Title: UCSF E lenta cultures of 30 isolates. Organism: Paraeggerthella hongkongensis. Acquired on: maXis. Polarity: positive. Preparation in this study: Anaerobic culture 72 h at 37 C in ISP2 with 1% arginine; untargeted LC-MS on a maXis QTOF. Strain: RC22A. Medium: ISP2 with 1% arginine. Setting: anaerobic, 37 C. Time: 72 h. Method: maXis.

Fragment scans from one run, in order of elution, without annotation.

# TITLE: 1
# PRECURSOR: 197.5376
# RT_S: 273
m/z, Abund
75.026, 21
114.953, 14
130.983, 10
132.963, 10
133.014, 10
148.995, 10
151.025, 8
167.056, 5
177.024, 10
186.030, 100
187.027, 20
188.971, 11
195.035, 86
196.031, 14

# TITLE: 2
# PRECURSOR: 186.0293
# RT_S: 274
m/z, Abund
75.027, 14
93.039, 6
114.952, 16
116.950, 6
130.984, 18
132.961, 8
133.012, 7
134.015, 6
135.009, 5
150.971, 6
151.026, 6
177.024, 9
178.024, 6
186.030, 100

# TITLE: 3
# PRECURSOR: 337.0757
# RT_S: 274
m/z, Abund
186.029, 3
187.027, 4
195.036, 3
196.034, 3
206.980, 2
223.066, 5
224.039, 2
225.049, 4
248.989, 2
281.052, 4
297.083, 3
299.063, 12
300.063, 3
337.076, 100

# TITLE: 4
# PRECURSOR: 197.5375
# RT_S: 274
m/z, Abund
75.026, 15
76.027, 5
114.953, 12
130.983, 15
133.014, 6
148.995, 7
149.045, 4
169.037, 5
177.023, 13
186.030, 100
187.028, 18
188.972, 11
195.035, 95
196.034, 15

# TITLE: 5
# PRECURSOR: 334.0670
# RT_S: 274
m/z, Abund
186.029, 38
188.973, 13
191.001, 25
195.034, 34
196.032, 10
207.033, 51
208.033, 9
209.014, 15
223.064, 100
224.066, 24
225.044, 64
226.043, 11
281.053, 16
299.063, 22

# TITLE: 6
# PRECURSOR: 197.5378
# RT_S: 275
m/z, Abund
75.027, 10
114.952, 5
130.985, 7
133.013, 4
177.024, 10
186.030, 100
187.028, 18
195.035, 73
196.031, 14

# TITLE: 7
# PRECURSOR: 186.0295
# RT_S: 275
m/z, Abund
75.025, 37
114.952, 26
125.049, 5
130.984, 10
132.963, 16
133.014, 9
133.963, 5
134.011, 5
142.121, 5
144.059, 5
148.997, 11
177.027, 5
178.016, 9
186.031, 100

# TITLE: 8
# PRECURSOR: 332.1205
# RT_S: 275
m/z, Abund
186.030, 40
188.972, 13
191.001, 24
195.035, 31
206.982, 19
207.033, 61
208.035, 11
209.013, 16
223.064, 100
224.067, 18
225.043, 68
226.043, 16
281.052, 12
299.062, 33

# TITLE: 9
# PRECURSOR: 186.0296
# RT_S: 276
m/z, Abund
75.026, 17
114.951, 3
118.068, 1
130.983, 5
132.026, 1
132.962, 4
148.993, 3
149.043, 2
151.025, 2
151.040, 2
169.087, 2
177.024, 21
178.019, 2
186.030, 100

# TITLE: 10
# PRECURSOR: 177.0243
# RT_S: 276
m/z, Abund
75.026, 100
91.056, 45
93.067, 39
123.029, 41
130.986, 71
132.963, 50
133.016, 41
138.059, 37
141.005, 37
148.993, 41
158.925, 36
160.084, 36
167.012, 35
172.003, 60

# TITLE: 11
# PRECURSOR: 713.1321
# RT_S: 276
m/z, Abund
188.971, 22
205.002, 11
206.983, 13
223.013, 14
224.995, 8
353.038, 44
354.043, 12
371.051, 54
372.053, 18
373.048, 12
389.059, 8
399.046, 100
400.047, 22
401.039, 10

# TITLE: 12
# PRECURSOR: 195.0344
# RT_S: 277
m/z, Abund
75.026, 28
114.954, 22
130.986, 27
132.961, 14
133.012, 32
135.046, 8
148.994, 10
149.045, 12
154.048, 8
186.030, 100
186.132, 7
186.949, 9
188.976, 12
195.034, 50

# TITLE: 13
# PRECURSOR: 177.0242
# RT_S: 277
m/z, Abund
75.025, 100
84.963, 17
91.058, 14
93.036, 28
104.974, 16
114.952, 49
116.950, 16
130.985, 43
132.965, 18
133.014, 34
137.009, 19
140.019, 20
149.040, 14
150.971, 13

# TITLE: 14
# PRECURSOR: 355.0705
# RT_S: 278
m/z, Abund
91.058, 45
137.055, 24
222.939, 29
248.990, 36
250.966, 36
267.000, 100
268.982, 84
281.052, 80
285.008, 92
287.012, 29
299.071, 74
300.066, 35
353.247, 23
355.070, 94

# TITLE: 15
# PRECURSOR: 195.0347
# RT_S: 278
m/z, Abund
75.026, 41
114.953, 23
130.981, 25
132.964, 8
133.023, 8
135.044, 19
148.998, 8
150.973, 9
151.025, 8
167.005, 8
186.029, 100
188.971, 29
191.000, 9
195.036, 72

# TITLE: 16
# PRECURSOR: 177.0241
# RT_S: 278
m/z, Abund
75.028, 81
76.025, 52
105.030, 44
114.955, 49
116.974, 35
119.088, 36
132.961, 73
133.014, 81
149.039, 35
150.975, 100
167.050, 50
169.007, 84
169.034, 45
177.021, 48

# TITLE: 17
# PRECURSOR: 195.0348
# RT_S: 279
m/z, Abund
75.026, 43
93.037, 10
114.952, 23
130.985, 17
132.960, 17
133.013, 10
135.046, 16
149.042, 14
169.035, 9
177.023, 16
177.109, 8
186.030, 100
188.973, 19
195.034, 28

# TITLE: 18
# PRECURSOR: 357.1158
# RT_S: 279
m/z, Abund
139.072, 17
191.005, 48
207.034, 18
250.981, 24
268.976, 23
271.110, 21
281.054, 19
285.014, 36
286.007, 20
299.068, 100
300.060, 20
307.239, 17
324.979, 19
355.074, 34

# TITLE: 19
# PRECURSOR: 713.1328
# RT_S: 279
m/z, Abund
130.983, 15
188.973, 25
205.002, 19
206.983, 13
224.991, 14
337.076, 17
353.041, 49
354.042, 14
371.050, 69
372.050, 26
373.049, 13
399.047, 100
400.048, 40
401.040, 15

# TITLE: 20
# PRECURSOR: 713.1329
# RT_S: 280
m/z, Abund
188.971, 25
205.004, 30
206.984, 17
223.013, 18
224.992, 13
337.079, 33
353.039, 67
354.041, 24
371.052, 93
372.051, 25
373.049, 28
399.045, 100
400.054, 33
401.043, 16

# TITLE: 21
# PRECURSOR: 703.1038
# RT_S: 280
m/z, Abund
188.971, 39
205.002, 37
206.982, 24
208.978, 12
223.014, 38
353.040, 75
354.040, 20
355.039, 12
371.054, 79
372.055, 24
373.045, 15
389.018, 100
390.021, 25
391.018, 38

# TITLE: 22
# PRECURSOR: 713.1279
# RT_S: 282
m/z, Abund
130.984, 17
188.974, 37
205.002, 67
206.980, 46
223.009, 39
224.990, 20
337.079, 32
353.043, 74
371.051, 100
372.049, 28
373.049, 22
374.050, 15
399.047, 99
400.056, 21

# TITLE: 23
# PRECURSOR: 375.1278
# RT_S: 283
m/z, Abund
143.091, 9
191.002, 16
207.032, 46
208.039, 11
223.017, 11
223.063, 100
224.068, 17
225.045, 57
265.018, 11
281.050, 15
299.064, 46
341.018, 11
359.030, 31
360.037, 13

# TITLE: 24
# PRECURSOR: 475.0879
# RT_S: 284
m/z, Abund
83.049, 11
109.063, 15
135.082, 11
188.970, 21
197.117, 12
207.038, 14
223.097, 13
271.086, 12
271.119, 11
353.079, 12
389.017, 10
437.306, 12
473.062, 10
475.089, 100

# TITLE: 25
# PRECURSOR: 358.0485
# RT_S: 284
m/z, Abund
139.011, 27
191.005, 26
199.008, 25
209.082, 41
225.043, 48
248.990, 51
265.010, 30
281.046, 40
282.048, 28
283.027, 58
297.082, 45
299.064, 100
325.000, 35
341.015, 46

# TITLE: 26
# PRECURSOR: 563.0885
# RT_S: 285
m/z, Abund
101.061, 9
114.957, 5
188.968, 7
193.004, 10
206.983, 5
219.073, 5
283.047, 5
323.183, 6
341.986, 5
355.238, 6
428.192, 6
520.242, 6
533.594, 5
563.090, 100

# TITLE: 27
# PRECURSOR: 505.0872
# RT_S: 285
m/z, Abund
91.055, 16
97.067, 18
149.043, 26
171.032, 26
225.046, 27
263.066, 23
313.964, 17
326.967, 27
384.967, 31
400.986, 100
402.973, 29
418.992, 63
419.999, 26
489.060, 24

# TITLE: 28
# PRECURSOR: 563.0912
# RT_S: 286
m/z, Abund
95.088, 4
97.065, 4
137.057, 6
225.106, 7
289.183, 4
290.054, 4
371.056, 7
373.026, 5
389.020, 5
399.045, 4
459.883, 4
491.056, 4
560.263, 4
563.090, 100

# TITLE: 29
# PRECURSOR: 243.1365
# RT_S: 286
m/z, Abund
95.086, 6
113.961, 8
113.986, 6
125.096, 18
132.964, 7
135.078, 17
155.029, 9
157.017, 11
169.065, 5
195.043, 6
222.001, 18
224.054, 8
227.143, 7
243.135, 100

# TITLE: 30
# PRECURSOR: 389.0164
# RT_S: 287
m/z, Abund
114.950, 26
130.984, 19
188.974, 40
205.004, 26
206.983, 48
207.031, 36
223.008, 17
223.063, 35
225.043, 100
281.049, 23
353.038, 33
371.051, 51
372.041, 21
373.045, 23

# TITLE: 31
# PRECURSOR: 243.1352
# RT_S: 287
m/z, Abund
95.086, 46
112.075, 48
113.059, 71
115.074, 68
125.103, 51
133.094, 45
139.006, 56
146.996, 42
154.966, 45
171.062, 46
192.001, 47
224.070, 42
226.044, 100
241.226, 42

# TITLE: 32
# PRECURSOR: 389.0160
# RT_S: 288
m/z, Abund
188.971, 53
205.004, 35
206.981, 37
207.034, 41
223.012, 25
223.063, 45
225.049, 35
226.053, 22
283.026, 24
299.071, 30
353.048, 43
371.051, 100
372.057, 25
373.050, 57

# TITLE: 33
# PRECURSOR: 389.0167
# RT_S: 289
m/z, Abund
114.951, 25
149.050, 15
188.971, 23
206.981, 29
207.031, 42
223.014, 23
223.063, 40
225.045, 34
227.040, 16
243.001, 14
282.059, 14
353.035, 21
354.051, 17
371.055, 100

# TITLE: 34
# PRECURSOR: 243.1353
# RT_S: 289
m/z, Abund
110.072, 13
115.024, 13
121.067, 12
121.100, 11
127.070, 12
139.009, 12
157.018, 12
157.128, 17
159.971, 11
178.999, 21
187.012, 17
190.991, 16
192.957, 12
243.137, 100

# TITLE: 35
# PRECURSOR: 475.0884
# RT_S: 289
m/z, Abund
81.069, 6
101.060, 6
121.102, 5
137.061, 7
137.093, 5
139.006, 7
186.032, 6
211.092, 8
248.018, 5
271.226, 7
354.036, 5
363.184, 5
371.048, 8
475.089, 100

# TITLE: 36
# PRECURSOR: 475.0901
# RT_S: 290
m/z, Abund
115.058, 4
119.086, 4
148.998, 6
171.070, 4
190.964, 4
229.077, 5
237.078, 4
297.192, 4
302.059, 4
362.915, 4
371.057, 5
414.924, 4
464.234, 4
475.090, 100

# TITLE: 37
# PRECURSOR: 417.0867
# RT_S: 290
m/z, Abund
75.026, 31
123.041, 34
130.985, 22
135.064, 100
153.075, 39
267.000, 41
285.009, 27
329.016, 31
352.979, 24
353.037, 38
369.016, 55
371.002, 19
371.039, 20
417.085, 27

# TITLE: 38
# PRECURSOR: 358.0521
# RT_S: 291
m/z, Abund
105.037, 32
195.032, 30
205.013, 40
221.095, 40
241.030, 29
248.994, 39
281.059, 36
283.028, 32
297.082, 31
299.062, 100
300.062, 29
324.989, 60
341.013, 73
342.996, 33

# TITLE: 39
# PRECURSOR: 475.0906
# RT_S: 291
m/z, Abund
123.043, 26
138.062, 33
139.077, 29
149.132, 16
170.019, 16
182.077, 19
193.003, 19
245.097, 17
354.037, 17
363.103, 19
371.056, 23
374.065, 17
418.048, 16
475.090, 100

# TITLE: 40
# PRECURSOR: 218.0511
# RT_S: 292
m/z, Abund
75.027, 18
130.983, 14
148.996, 15
151.024, 17
177.027, 25
186.031, 80
187.024, 26
188.971, 15
190.950, 24
195.036, 100
196.029, 62
204.039, 96
205.039, 19
213.048, 25

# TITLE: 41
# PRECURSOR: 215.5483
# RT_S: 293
m/z, Abund
75.026, 7
91.058, 6
109.100, 8
114.952, 14
149.941, 8
169.010, 16
177.020, 21
186.028, 46
187.019, 43
190.948, 7
195.035, 63
196.024, 62
204.041, 100
213.044, 14

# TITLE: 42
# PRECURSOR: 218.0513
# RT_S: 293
m/z, Abund
75.026, 13
91.058, 20
114.952, 19
170.961, 12
177.021, 13
186.030, 63
187.021, 36
188.970, 24
195.033, 79
196.028, 55
197.015, 33
204.040, 100
205.040, 40
213.045, 15

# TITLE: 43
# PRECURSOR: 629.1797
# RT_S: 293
m/z, Abund
207.033, 14
223.066, 13
225.042, 18
248.989, 33
265.021, 25
267.004, 10
281.052, 83
282.053, 17
283.033, 16
297.087, 10
299.063, 100
300.061, 30
301.060, 13
315.093, 48

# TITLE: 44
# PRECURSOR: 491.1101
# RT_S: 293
m/z, Abund
114.953, 11
186.026, 9
188.969, 11
195.036, 14
224.992, 11
262.993, 13
264.973, 10
289.048, 9
317.031, 9
325.059, 8
334.068, 100
335.065, 36
336.059, 16
343.072, 24

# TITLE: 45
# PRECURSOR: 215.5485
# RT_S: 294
m/z, Abund
75.026, 18
114.953, 18
130.985, 10
132.964, 12
133.010, 11
186.030, 100
187.023, 11
188.972, 12
195.033, 82
196.025, 32
204.041, 91
205.038, 11
206.985, 16
213.046, 16

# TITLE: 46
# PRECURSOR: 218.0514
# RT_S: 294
m/z, Abund
75.027, 39
114.954, 12
130.985, 16
133.021, 13
151.024, 14
186.030, 61
187.023, 15
188.969, 23
190.954, 14
195.036, 98
196.025, 56
204.040, 100
205.040, 14
207.034, 15

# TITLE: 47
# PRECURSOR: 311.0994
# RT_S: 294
m/z, Abund
162.969, 10
180.981, 10
191.002, 100
207.033, 83
209.012, 62
223.062, 8
225.044, 74
227.022, 16
248.986, 19
265.023, 9
266.998, 7
283.031, 9
299.062, 14
309.134, 12

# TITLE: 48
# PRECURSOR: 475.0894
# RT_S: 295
m/z, Abund
81.073, 2
141.042, 2
181.090, 2
197.075, 2
225.078, 2
232.098, 2
237.110, 3
256.035, 2
281.955, 2
353.026, 2
405.163, 3
418.051, 2
473.037, 4
475.089, 100

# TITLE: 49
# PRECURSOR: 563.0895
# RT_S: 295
m/z, Abund
109.072, 6
123.040, 7
131.989, 5
145.104, 6
153.072, 8
178.074, 7
243.113, 6
251.156, 6
253.049, 5
371.047, 9
372.042, 5
418.993, 5
469.235, 8
563.090, 100

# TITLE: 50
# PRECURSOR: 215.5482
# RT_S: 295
m/z, Abund
75.025, 22
88.080, 16
97.067, 16
119.010, 17
133.014, 26
140.103, 15
148.991, 23
151.076, 16
159.029, 15
170.971, 16
186.028, 100
186.955, 18
188.971, 28
195.036, 72

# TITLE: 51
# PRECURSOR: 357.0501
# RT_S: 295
m/z, Abund
91.056, 31
186.036, 42
207.032, 50
248.993, 26
250.993, 26
267.003, 30
281.047, 39
284.034, 27
297.023, 31
299.065, 100
300.061, 42
326.978, 30
341.020, 38
355.161, 33

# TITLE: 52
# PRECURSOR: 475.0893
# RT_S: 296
m/z, Abund
82.944, 8
123.040, 6
139.008, 5
158.058, 5
170.998, 6
185.082, 6
189.986, 6
255.050, 11
257.071, 6
316.042, 9
353.040, 6
423.179, 6
473.032, 17
475.091, 100

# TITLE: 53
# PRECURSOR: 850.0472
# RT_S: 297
m/z, Abund
97.101, 5
227.929, 6
245.938, 8
247.937, 5
299.255, 5
299.929, 11
319.941, 6
343.181, 5
405.075, 5
675.979, 6
807.938, 5
808.000, 100
808.995, 19
850.049, 15

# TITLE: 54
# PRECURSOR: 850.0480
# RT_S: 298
m/z, Abund
175.991, 5
227.931, 8
232.920, 4
236.959, 5
245.937, 5
246.918, 5
248.917, 4
251.121, 4
543.969, 4
675.986, 13
807.998, 100
809.004, 12
850.052, 13

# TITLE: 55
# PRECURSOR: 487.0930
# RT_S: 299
m/z, Abund
97.065, 2
113.063, 1
139.006, 2
223.077, 2
224.064, 2
225.061, 2
355.030, 1
358.095, 2
391.175, 1
431.084, 2
432.099, 2
485.115, 4
485.217, 2
487.093, 100

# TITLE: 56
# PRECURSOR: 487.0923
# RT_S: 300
m/z, Abund
85.029, 1
151.040, 1
192.003, 1
209.034, 1
223.064, 2
224.063, 1
225.063, 3
226.046, 1
227.039, 1
371.062, 1
379.241, 1
431.088, 2
432.083, 1
487.093, 100

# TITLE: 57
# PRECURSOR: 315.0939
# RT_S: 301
m/z, Abund
191.001, 40
192.002, 8
207.033, 70
208.033, 11
209.012, 24
223.065, 82
224.065, 20
225.044, 100
226.044, 16
227.037, 9
265.020, 7
281.054, 11
299.062, 28
300.064, 6

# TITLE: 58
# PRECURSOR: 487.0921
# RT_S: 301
m/z, Abund
139.005, 1
145.056, 1
146.060, 1
168.978, 1
188.105, 1
209.080, 1
211.009, 2
223.065, 2
225.064, 3
226.046, 2
227.046, 1
266.039, 1
485.104, 2
487.091, 100

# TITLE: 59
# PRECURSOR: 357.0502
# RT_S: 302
m/z, Abund
91.057, 65
197.077, 18
248.990, 17
250.965, 29
267.004, 19
269.986, 15
281.052, 25
285.016, 15
299.064, 41
324.983, 43
326.983, 15
341.019, 100
342.020, 20
343.000, 59

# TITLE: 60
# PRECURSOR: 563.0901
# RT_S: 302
m/z, Abund
97.063, 2
123.079, 3
124.991, 2
225.043, 2
225.064, 3
241.033, 2
248.940, 3
337.082, 3
371.046, 2
372.064, 3
432.529, 2
491.051, 4
561.275, 2
563.090, 100

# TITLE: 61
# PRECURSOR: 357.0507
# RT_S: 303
m/z, Abund
81.069, 50
85.065, 46
95.085, 100
188.980, 66
191.000, 47
209.084, 72
219.035, 56
265.011, 47
267.005, 46
269.261, 73
287.073, 54
299.062, 62
353.040, 45
355.066, 53

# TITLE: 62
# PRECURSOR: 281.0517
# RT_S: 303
m/z, Abund
190.997, 28
194.996, 16
203.001, 16
207.034, 18
209.012, 19
227.025, 20
248.988, 100
249.984, 30
265.019, 56
266.025, 37
267.001, 93
267.998, 31
279.123, 21
281.051, 82

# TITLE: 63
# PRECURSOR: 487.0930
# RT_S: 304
m/z, Abund
86.098, 1
197.071, 1
209.035, 1
227.044, 1
231.074, 1
284.053, 1
299.064, 1
301.061, 1
361.022, 1
371.062, 1
383.160, 1
419.184, 1
467.437, 1
487.094, 100

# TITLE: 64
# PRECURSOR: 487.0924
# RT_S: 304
m/z, Abund
121.065, 1
133.105, 1
137.097, 1
211.095, 1
223.022, 1
224.073, 1
225.058, 1
267.019, 1
283.047, 1
285.081, 1
299.068, 1
301.066, 2
485.121, 1
487.093, 100

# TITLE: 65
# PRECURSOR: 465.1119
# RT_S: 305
m/z, Abund
207.035, 27
223.065, 31
225.044, 31
265.022, 14
267.000, 14
281.052, 50
283.032, 16
299.063, 100
300.064, 30
301.062, 13
355.073, 15
359.030, 15
429.090, 22
431.090, 12

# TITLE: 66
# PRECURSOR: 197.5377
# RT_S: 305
m/z, Abund
75.026, 38
93.035, 25
98.060, 15
114.954, 20
130.980, 39
133.011, 14
135.095, 21
150.970, 25
151.025, 18
167.016, 18
186.029, 100
190.947, 27
195.033, 92
196.026, 16

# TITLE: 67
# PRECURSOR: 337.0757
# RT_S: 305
m/z, Abund
97.066, 2
187.030, 2
196.038, 2
223.059, 2
225.055, 2
226.063, 2
267.012, 2
281.057, 4
283.036, 3
299.064, 5
300.064, 8
335.151, 2
335.195, 3
337.077, 100

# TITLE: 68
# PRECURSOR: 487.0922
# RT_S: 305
m/z, Abund
116.079, 2
118.063, 2
127.064, 2
128.060, 2
144.050, 2
183.066, 2
225.056, 2
270.020, 2
284.052, 3
299.082, 2
371.061, 2
485.112, 5
485.197, 2
487.095, 100

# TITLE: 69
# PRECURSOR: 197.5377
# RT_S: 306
m/z, Abund
75.025, 51
91.055, 23
93.040, 11
114.953, 38
130.987, 18
132.963, 19
148.991, 30
149.043, 18
153.103, 13
167.006, 18
177.023, 11
186.029, 100
195.036, 95
196.031, 12

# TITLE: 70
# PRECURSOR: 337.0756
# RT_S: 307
m/z, Abund
163.076, 2
165.086, 2
186.035, 2
187.032, 4
190.121, 2
209.084, 3
223.036, 2
226.072, 2
281.052, 4
283.033, 3
299.059, 10
335.146, 3
335.185, 3
337.076, 100

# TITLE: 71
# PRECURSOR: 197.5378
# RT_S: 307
m/z, Abund
75.026, 36
91.056, 11
123.082, 26
130.983, 37
132.962, 24
168.059, 12
169.037, 19
177.030, 15
178.019, 13
186.030, 96
187.027, 17
188.024, 27
188.970, 19
195.036, 100

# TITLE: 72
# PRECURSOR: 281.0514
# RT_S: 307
m/z, Abund
176.988, 34
191.001, 58
192.999, 23
205.017, 60
208.035, 26
209.015, 39
225.019, 25
225.043, 55
248.988, 100
262.017, 24
265.022, 63
266.020, 26
267.001, 36
281.054, 100

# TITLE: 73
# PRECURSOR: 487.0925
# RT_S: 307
m/z, Abund
119.095, 1
120.992, 1
130.984, 2
145.057, 1
216.150, 1
251.984, 1
252.038, 2
257.994, 2
283.122, 1
285.128, 1
371.048, 2
461.013, 1
485.124, 2
487.092, 100

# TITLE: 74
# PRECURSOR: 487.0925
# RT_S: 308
m/z, Abund
75.044, 2
95.086, 2
139.074, 1
155.056, 1
177.011, 1
181.129, 1
207.028, 1
211.093, 2
227.045, 2
229.035, 1
300.062, 1
485.116, 3
485.242, 1
487.092, 100

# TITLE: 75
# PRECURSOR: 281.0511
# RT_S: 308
m/z, Abund
95.084, 16
140.053, 11
191.003, 43
192.996, 12
203.000, 11
206.023, 14
207.031, 19
225.044, 16
248.987, 71
249.989, 23
250.983, 20
265.022, 53
267.000, 43
281.054, 100

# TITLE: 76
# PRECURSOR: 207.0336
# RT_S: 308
m/z, Abund
75.026, 21
89.058, 9
114.953, 9
130.990, 12
133.014, 22
137.008, 9
153.005, 9
163.019, 10
173.049, 17
186.027, 10
188.985, 11
191.001, 88
196.001, 10
207.034, 100

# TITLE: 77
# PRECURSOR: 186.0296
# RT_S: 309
m/z, Abund
75.026, 19
91.056, 10
93.069, 10
97.000, 12
99.044, 14
109.104, 12
115.080, 14
115.966, 11
125.088, 10
130.099, 13
148.994, 12
157.127, 11
167.149, 11
186.029, 100

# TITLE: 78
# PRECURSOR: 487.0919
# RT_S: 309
m/z, Abund
119.087, 11
153.051, 8
154.103, 8
165.059, 9
175.027, 10
247.086, 7
311.151, 8
331.132, 8
359.208, 7
400.991, 9
419.225, 8
485.121, 13
485.270, 9
487.098, 100

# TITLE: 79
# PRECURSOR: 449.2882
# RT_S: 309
m/z, Abund
91.059, 6
123.042, 7
188.974, 6
205.000, 8
337.012, 7
354.043, 6
371.060, 11
389.025, 7
391.011, 6
410.184, 6
413.004, 7
429.081, 7
431.083, 11
449.289, 100

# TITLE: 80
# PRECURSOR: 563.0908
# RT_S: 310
m/z, Abund
95.054, 1
123.042, 1
127.004, 1
129.046, 1
250.029, 2
256.067, 1
361.028, 2
371.051, 3
371.717, 1
488.439, 2
491.216, 2
498.494, 2
545.086, 2
563.091, 100

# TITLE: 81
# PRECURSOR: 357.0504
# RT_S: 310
m/z, Abund
91.057, 100
123.079, 19
126.001, 17
145.047, 19
208.099, 17
235.071, 16
268.983, 22
298.029, 19
320.019, 17
326.978, 20
341.017, 82
342.983, 21
343.017, 24
355.177, 24

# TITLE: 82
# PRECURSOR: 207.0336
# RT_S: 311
m/z, Abund
84.960, 26
112.990, 8
114.949, 8
125.987, 7
143.975, 7
149.047, 7
150.055, 7
160.958, 9
162.972, 15
175.026, 10
191.001, 100
193.003, 13
204.012, 9
207.034, 99

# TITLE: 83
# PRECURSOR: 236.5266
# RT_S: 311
m/z, Abund
75.026, 20
97.065, 25
101.043, 20
123.043, 21
139.009, 30
158.023, 21
163.084, 21
166.173, 22
196.981, 23
207.006, 25
219.210, 23
221.086, 100
225.018, 47
232.982, 23

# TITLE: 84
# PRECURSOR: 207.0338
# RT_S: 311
m/z, Abund
84.959, 15
133.012, 8
133.071, 8
134.014, 11
151.022, 13
160.949, 10
162.971, 9
179.965, 17
180.983, 12
191.002, 51
191.994, 10
194.020, 11
195.015, 8
207.034, 100

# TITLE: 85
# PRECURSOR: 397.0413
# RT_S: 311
m/z, Abund
95.048, 14
101.098, 14
114.953, 15
130.984, 19
188.971, 47
205.001, 35
206.982, 45
223.012, 16
224.988, 22
321.168, 13
331.272, 16
340.980, 12
353.049, 20
371.050, 100

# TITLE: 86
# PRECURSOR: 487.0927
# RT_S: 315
m/z, Abund
99.046, 1
101.060, 1
123.044, 1
169.054, 1
205.007, 1
223.072, 1
225.040, 2
227.040, 1
252.034, 1
383.155, 1
431.091, 1
432.081, 1
485.119, 2
487.093, 100

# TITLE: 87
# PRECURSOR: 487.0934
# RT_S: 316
m/z, Abund
123.043, 2
139.076, 2
165.076, 2
209.081, 2
222.116, 2
223.066, 3
225.073, 2
227.043, 2
290.139, 2
321.230, 2
419.174, 3
485.111, 6
485.315, 2
487.095, 100

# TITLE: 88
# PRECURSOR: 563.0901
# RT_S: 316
m/z, Abund
137.061, 16
150.006, 14
167.054, 14
206.129, 16
209.057, 14
215.032, 14
255.145, 14
268.138, 19
271.089, 16
285.268, 14
309.320, 14
311.163, 25
435.949, 15
563.087, 100

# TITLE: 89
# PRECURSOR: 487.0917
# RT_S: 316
m/z, Abund
97.037, 2
123.042, 5
144.093, 2
159.118, 3
164.083, 2
188.972, 4
238.957, 2
313.164, 3
333.210, 2
359.030, 2
361.031, 2
372.054, 2
485.100, 4
487.091, 100

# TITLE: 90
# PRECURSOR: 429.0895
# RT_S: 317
m/z, Abund
91.057, 10
141.094, 6
147.069, 11
149.049, 15
167.054, 10
207.031, 8
341.015, 21
342.019, 5
359.030, 100
360.033, 19
361.022, 18
362.029, 11
371.053, 8
429.090, 35

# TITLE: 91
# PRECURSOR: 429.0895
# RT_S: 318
m/z, Abund
123.047, 19
123.116, 20
147.069, 23
149.043, 27
167.056, 21
177.022, 22
359.030, 100
360.037, 25
361.029, 42
371.048, 19
389.017, 21
427.200, 26
427.262, 18
429.094, 27
